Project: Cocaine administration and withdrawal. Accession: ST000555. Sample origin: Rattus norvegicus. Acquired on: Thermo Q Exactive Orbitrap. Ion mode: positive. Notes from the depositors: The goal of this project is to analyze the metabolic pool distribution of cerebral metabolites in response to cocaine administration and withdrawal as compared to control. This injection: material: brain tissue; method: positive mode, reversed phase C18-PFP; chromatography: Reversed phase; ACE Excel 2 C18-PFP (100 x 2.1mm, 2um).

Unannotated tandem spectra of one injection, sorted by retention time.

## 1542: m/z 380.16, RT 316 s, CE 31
144.98:16, 146.00:10, 216.47:7, 217.21:4, 217.82:8, 288.82:7, 289.89:30, 361.42:31, 362.03:100, 363.03:9

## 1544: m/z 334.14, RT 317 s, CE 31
257.01:24, 259.12:24, 271.15:19, 273.07:23, 286.98:40, 289.16:18, 290.14:19, 298.32:19, 299.14:100, 301.09:69, 303.16:31, 305.30:20, 307.39:24, 314.76:19, 315.46:57, 316.35:49, 317.24:76, 334.30:45

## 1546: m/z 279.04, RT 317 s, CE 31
149.02:30, 204.42:19, 205.02:100

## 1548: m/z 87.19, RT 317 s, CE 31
55.08:100, 57.14:12, 69.15:80

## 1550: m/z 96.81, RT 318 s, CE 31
55.17:97, 68.58:42, 69.19:100, 79.16:30, 87.22:17

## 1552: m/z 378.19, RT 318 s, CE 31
144.91:27, 216.67:16, 288.39:5, 289.06:29, 360.91:100

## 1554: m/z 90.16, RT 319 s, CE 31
60.98:7, 61.98:52, 72.12:100, 73.13:5

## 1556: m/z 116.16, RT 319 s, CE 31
70.12:100

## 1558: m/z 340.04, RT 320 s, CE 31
189.17:16, 203.17:8, 213.23:32, 231.14:100, 247.14:16, 249.07:8, 278.97:8, 293.21:6, 295.19:7, 305.18:27, 307.24:28, 308.23:10, 309.13:6, 311.05:14, 321.19:31, 322.31:35, 323.24:79, 324.90:8

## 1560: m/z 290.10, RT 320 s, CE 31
214.92:4, 229.05:5, 243.02:3, 245.18:4, 247.18:3, 255.19:5, 256.98:9, 258.15:4, 261.01:4, 271.15:15, 272.32:18, 273.08:100

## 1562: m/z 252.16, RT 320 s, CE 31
157.15:4, 177.10:4, 191.04:7, 204.96:3, 206.18:3, 207.04:4, 209.14:4, 223.02:100, 224.00:12, 233.20:14, 234.15:10

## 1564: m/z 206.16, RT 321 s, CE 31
191.21:100

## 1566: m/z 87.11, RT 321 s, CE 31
55.10:100, 57.17:10, 69.11:87

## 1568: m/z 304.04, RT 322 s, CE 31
175.19:14, 187.17:14, 189.07:17, 217.20:15, 219.25:13, 229.09:25, 257.09:21, 259.14:20, 261.16:18, 267.25:18, 271.10:37, 272.00:14, 273.13:22, 275.12:26, 285.20:100, 286.13:43, 286.86:49, 288.24:17

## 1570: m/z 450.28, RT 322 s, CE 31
145.15:18, 216.72:14, 288.27:4, 288.97:35, 361.03:7, 432.95:100

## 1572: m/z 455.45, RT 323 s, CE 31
292.68:6, 304.35:5, 316.39:4, 322.28:4, 348.12:4, 380.06:6, 383.45:6, 384.44:5, 397.51:7, 421.78:10, 422.90:15, 424.67:5, 431.89:9, 436.52:24, 437.24:100, 438.04:7, 445.76:6, 455.47:26

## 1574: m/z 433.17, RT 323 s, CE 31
259.78:23, 355.39:17, 360.28:25, 372.40:48, 373.18:61, 374.16:21, 386.34:25, 390.72:25, 401.57:64, 404.24:52, 404.99:53, 414.38:42, 415.35:100, 416.40:22, 424.27:21, 425.58:23, 431.37:25, 433.35:24

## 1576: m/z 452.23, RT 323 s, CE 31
144.90:12, 146.12:5, 216.67:5, 217.63:6, 289.01:12, 289.92:23, 361.83:9, 433.45:21, 434.05:100, 435.04:11

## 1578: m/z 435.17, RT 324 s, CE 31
251.74:58, 279.27:41, 354.72:48, 359.64:90, 362.69:51, 370.97:51, 378.89:59, 388.68:60, 391.22:55, 402.52:57, 403.34:100, 404.50:51, 405.40:59, 416.10:83, 417.27:100, 418.28:49, 420.51:65, 435.37:98

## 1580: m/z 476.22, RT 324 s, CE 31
243.33:6, 261.27:7, 335.27:68, 415.20:9, 432.23:5, 458.16:100, 459.18:3

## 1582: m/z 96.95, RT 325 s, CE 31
55.12:95, 67.13:29, 69.57:100, 79.04:28

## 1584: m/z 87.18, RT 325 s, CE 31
55.08:100, 57.20:9, 69.08:92, 87.19:4

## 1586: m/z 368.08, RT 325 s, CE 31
161.16:3, 241.29:17, 259.22:25, 333.32:11, 335.25:6, 349.31:6, 351.23:100

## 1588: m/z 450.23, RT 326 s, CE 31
144.45:3, 145.11:17, 216.79:12, 288.86:42, 360.93:6, 432.90:100

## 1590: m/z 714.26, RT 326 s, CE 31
473.05:46, 528.28:17, 528.92:100, 584.24:11, 584.93:54

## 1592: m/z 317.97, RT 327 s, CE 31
174.98:23, 177.05:19, 205.12:18, 243.38:28, 257.21:33, 259.16:19, 261.12:18, 262.11:18, 271.14:24, 274.43:18, 283.17:62, 285.04:89, 287.23:16, 288.68:37, 289.52:28, 299.11:100, 300.23:79, 301.11:57

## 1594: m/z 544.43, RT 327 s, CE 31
184.08:30, 526.36:100

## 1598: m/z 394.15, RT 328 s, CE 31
133.03:18, 177.11:21, 184.95:13, 207.08:15, 239.28:22, 243.15:19, 257.33:14, 267.20:59, 285.18:74, 290.18:18, 308.22:63, 322.30:19, 347.25:37, 359.18:16, 361.10:61, 375.20:79, 376.68:36, 377.32:100

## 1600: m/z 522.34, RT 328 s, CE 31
216.77:11, 288.91:47, 360.87:12, 432.90:10, 503.44:7, 504.97:100

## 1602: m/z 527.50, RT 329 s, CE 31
199.17:6, 292.34:10, 317.48:11, 420.91:10, 434.89:17, 441.39:6, 455.29:13, 469.27:11, 471.26:31, 473.41:7, 481.35:12, 490.87:8, 493.55:8, 494.83:10, 508.93:100, 509.92:17, 517.37:17, 527.46:46

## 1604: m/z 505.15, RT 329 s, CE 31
273.16:31, 297.02:28, 361.37:18, 370.92:17, 412.66:18, 429.20:41, 431.54:23, 441.35:18, 444.59:22, 445.42:21, 447.19:21, 460.57:23, 461.59:29, 472.37:32, 473.21:100, 477.13:34, 486.69:21, 487.29:63

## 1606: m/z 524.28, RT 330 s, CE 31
216.75:6, 217.80:4, 288.95:17, 289.91:25, 361.02:6, 361.94:7, 433.00:3, 433.96:6, 505.95:100, 507.03:11

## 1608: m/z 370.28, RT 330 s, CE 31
243.22:10, 261.24:41, 335.30:16, 353.17:100

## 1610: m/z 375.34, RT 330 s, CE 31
172.48:8, 246.23:8, 250.50:10, 273.20:24, 285.92:12, 290.82:9, 312.12:12, 314.95:19, 328.80:45, 333.67:11, 339.17:31, 341.65:47, 342.44:35, 343.72:22, 344.35:13, 345.16:14, 354.10:11, 357.07:100

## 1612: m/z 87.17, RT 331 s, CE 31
55.05:100, 57.19:9, 69.06:79

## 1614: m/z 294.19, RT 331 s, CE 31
121.11:4, 135.11:5, 149.17:8, 163.17:9, 167.14:4, 175.21:7, 181.12:7, 195.21:4, 207.24:4, 221.17:5, 223.11:6, 231.09:5, 232.89:7, 241.34:12, 259.17:7, 261.22:4, 275.25:10, 277.20:100

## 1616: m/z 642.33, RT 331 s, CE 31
540.41:6, 558.26:55, 588.27:9, 606.12:37, 624.17:100

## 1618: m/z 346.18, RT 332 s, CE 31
311.28:23, 329.12:100

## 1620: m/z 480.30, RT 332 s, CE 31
339.34:100

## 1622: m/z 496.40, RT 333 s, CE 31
184.08:35, 478.40:100

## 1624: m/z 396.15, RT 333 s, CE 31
203.19:3, 269.23:16, 287.22:50, 361.30:12, 379.24:100

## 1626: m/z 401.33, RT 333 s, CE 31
206.09:11, 209.78:21, 250.33:14, 283.13:25, 291.29:14, 301.51:12, 327.25:27, 340.10:12, 341.18:21, 341.92:12, 356.49:30, 365.69:15, 367.18:14, 369.41:10, 373.00:30, 383.18:42, 384.19:100, 392.62:63

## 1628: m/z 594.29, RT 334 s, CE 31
215.90:4, 216.75:13, 288.44:16, 289.11:61, 360.14:6, 360.93:22, 432.89:23, 504.97:15, 576.36:15, 577.11:100

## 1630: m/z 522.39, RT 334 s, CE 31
184.05:33, 504.38:100, 505.29:6

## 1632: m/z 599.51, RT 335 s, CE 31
220.33:13, 255.32:36, 289.20:5, 291.21:6, 297.50:6, 363.71:13, 435.95:6, 469.72:8, 508.73:20, 527.40:24, 529.00:10, 538.59:18, 549.07:10, 557.61:37, 566.58:22, 581.22:100, 582.51:14, 599.46:66

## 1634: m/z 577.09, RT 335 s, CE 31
393.16:7, 425.37:6, 433.33:5, 500.87:11, 501.85:29, 515.57:8, 516.91:6, 520.48:10, 527.70:4, 530.90:6, 543.31:6, 544.32:9, 545.61:5, 547.54:5, 557.68:8, 558.41:16, 559.56:23, 575.47:100

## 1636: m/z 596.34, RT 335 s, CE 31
216.78:8, 217.82:5, 288.27:5, 288.99:35, 289.97:27, 360.30:4, 361.00:8, 361.94:14, 432.55:7, 433.18:5, 434.09:16, 504.75:5, 505.91:14, 576.61:5, 577.39:33, 578.10:100, 579.20:7

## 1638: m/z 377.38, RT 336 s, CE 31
134.95:11, 197.41:25, 230.22:11, 235.24:23, 238.08:13, 267.26:28, 279.00:12, 317.13:22, 322.37:15, 333.43:23, 341.39:12, 342.35:11, 344.24:37, 345.33:65, 346.15:32, 348.50:23, 358.92:83, 360.14:100

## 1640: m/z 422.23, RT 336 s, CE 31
215.31:5, 229.15:5, 295.27:13, 313.24:31, 387.38:7, 405.34:100

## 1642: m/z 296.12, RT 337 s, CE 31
243.25:9, 261.28:14, 279.27:100

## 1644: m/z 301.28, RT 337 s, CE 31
145.21:4, 156.37:4, 157.12:4, 161.15:4, 185.01:4, 199.16:5, 213.04:4, 227.29:5, 229.17:6, 245.19:8, 255.15:6, 259.33:5, 268.28:4, 269.08:6, 282.25:10, 283.22:100, 284.24:23, 301.39:6

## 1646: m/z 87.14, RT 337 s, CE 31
55.12:100, 57.17:10, 69.15:63

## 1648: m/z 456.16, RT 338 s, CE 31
439.08:100

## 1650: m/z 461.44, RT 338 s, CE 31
198.16:13, 199.20:3, 223.12:5, 337.28:100, 338.34:29, 405.31:42, 406.33:14, 408.77:4, 417.71:3, 428.55:3, 429.45:8, 442.71:16, 443.46:7, 452.36:3, 461.47:10

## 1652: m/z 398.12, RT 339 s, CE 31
284.97:23, 289.27:32, 293.29:49, 308.34:37, 309.30:31, 321.44:25, 338.48:36, 339.33:33, 351.21:27, 355.20:49, 365.11:72, 366.31:44, 367.25:73, 370.75:24, 379.38:72, 380.29:28, 381.30:100, 383.43:25

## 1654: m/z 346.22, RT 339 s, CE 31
131.18:36, 133.08:31, 145.15:30, 147.17:38, 149.15:27, 159.20:32, 161.10:42, 163.12:29, 173.14:35, 175.14:35, 187.18:43, 189.15:30, 201.08:46, 209.20:29, 215.28:46, 269.33:31, 293.32:28, 329.30:100

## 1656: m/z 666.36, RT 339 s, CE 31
216.68:14, 288.40:19, 289.03:65, 360.85:28, 431.33:9, 432.31:10, 433.07:26, 504.88:26, 576.42:3, 577.08:11, 648.13:8, 649.02:100

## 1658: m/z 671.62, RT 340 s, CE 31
289.85:26, 353.45:23, 363.02:42, 367.23:100, 417.26:14, 418.15:29, 439.02:18, 507.94:12, 516.67:12, 579.29:13, 599.59:24, 601.71:14, 606.95:13, 634.50:21, 638.75:25, 639.59:23, 652.85:43, 653.64:27

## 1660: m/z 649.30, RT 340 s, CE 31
319.24:26, 321.31:73, 395.24:44, 550.56:28, 567.31:26, 568.59:41, 587.54:41, 603.37:32, 605.54:65, 617.60:39, 618.63:31, 620.39:25, 621.38:30, 626.75:58, 629.80:39, 630.62:83, 631.77:50, 647.51:100

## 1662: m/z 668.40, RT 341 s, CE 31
216.05:3, 216.83:6, 217.61:4, 288.19:4, 288.99:43, 289.96:26, 360.50:6, 361.10:13, 362.08:13, 432.33:7, 433.20:16, 434.01:19, 504.65:7, 505.42:9, 506.04:12, 577.96:14, 649.30:17, 650.09:100

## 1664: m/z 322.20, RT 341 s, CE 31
149.16:3, 161.20:5, 163.22:4, 177.20:4, 203.17:4, 207.22:6, 221.22:10, 223.28:3, 235.27:6, 269.30:10, 287.27:16, 305.26:100

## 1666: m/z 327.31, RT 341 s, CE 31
149.12:16, 163.19:15, 175.23:19, 201.10:25, 225.10:13, 250.99:18, 253.34:18, 254.63:18, 271.14:37, 273.40:19, 281.17:21, 295.25:17, 299.19:20, 307.40:13, 308.09:43, 309.27:100, 310.41:28, 327.31:20

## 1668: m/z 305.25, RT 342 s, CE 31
121.16:14, 135.11:11, 149.14:9, 175.18:11, 177.19:13, 189.17:11, 191.21:11, 193.22:9, 203.21:20, 207.12:28, 221.14:68, 223.27:11, 235.18:29, 245.21:13, 249.27:9, 259.26:12, 269.24:37, 287.21:100

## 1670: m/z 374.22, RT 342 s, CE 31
339.28:30, 357.10:100

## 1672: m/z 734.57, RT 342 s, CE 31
343.34:38, 395.05:41, 605.45:38, 645.53:45, 658.56:41, 659.60:41, 672.74:45, 677.66:66, 687.53:50, 689.50:72, 698.08:62, 701.49:100, 702.29:59, 703.56:42, 714.68:43, 715.52:50, 716.37:79, 717.49:63

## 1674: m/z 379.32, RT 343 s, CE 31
145.11:24, 288.74:25, 343.38:4, 347.32:4, 348.27:18, 351.47:4, 361.03:100, 361.78:39, 362.45:7

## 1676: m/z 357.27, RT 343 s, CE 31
118.16:3, 247.29:32, 265.27:100, 283.08:56, 338.09:5, 339.30:67

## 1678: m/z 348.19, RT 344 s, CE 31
121.14:7, 133.12:7, 135.17:8, 147.20:7, 149.22:8, 161.19:12, 173.20:7, 175.23:15, 187.11:7, 189.28:16, 203.13:12, 235.22:11, 247.30:9, 249.29:9, 261.28:9, 289.22:7, 313.23:8, 331.29:100

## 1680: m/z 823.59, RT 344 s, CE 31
764.52:100

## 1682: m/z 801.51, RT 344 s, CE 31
617.38:4, 618.45:4, 739.67:7, 741.38:21, 742.28:12, 751.49:3, 769.45:7, 781.37:6, 783.58:100

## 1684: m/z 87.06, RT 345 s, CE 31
55.07:100, 57.14:8, 69.14:67

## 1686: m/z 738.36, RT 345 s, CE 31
216.52:3, 288.36:23, 289.07:90, 360.07:5, 360.95:38, 431.23:5, 432.01:7, 432.83:51, 503.96:7, 504.89:33, 576.81:25, 648.35:7, 649.15:16, 720.36:12, 721.10:100

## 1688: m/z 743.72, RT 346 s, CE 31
289.97:41, 434.32:24, 435.54:53, 493.53:23, 574.60:31, 580.85:24, 652.94:28, 657.12:32, 672.75:36, 680.28:29, 683.43:23, 693.50:57, 710.15:41, 711.53:60, 714.32:23, 724.67:63, 725.38:100, 726.25:30

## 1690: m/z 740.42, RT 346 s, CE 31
288.12:6, 288.91:73, 290.03:17, 360.80:28, 361.88:10, 432.04:8, 432.94:35, 434.02:12, 504.89:33, 506.00:12, 576.20:8, 577.05:17, 578.02:10, 648.67:13, 649.71:11, 720.46:23, 721.17:100, 722.05:58
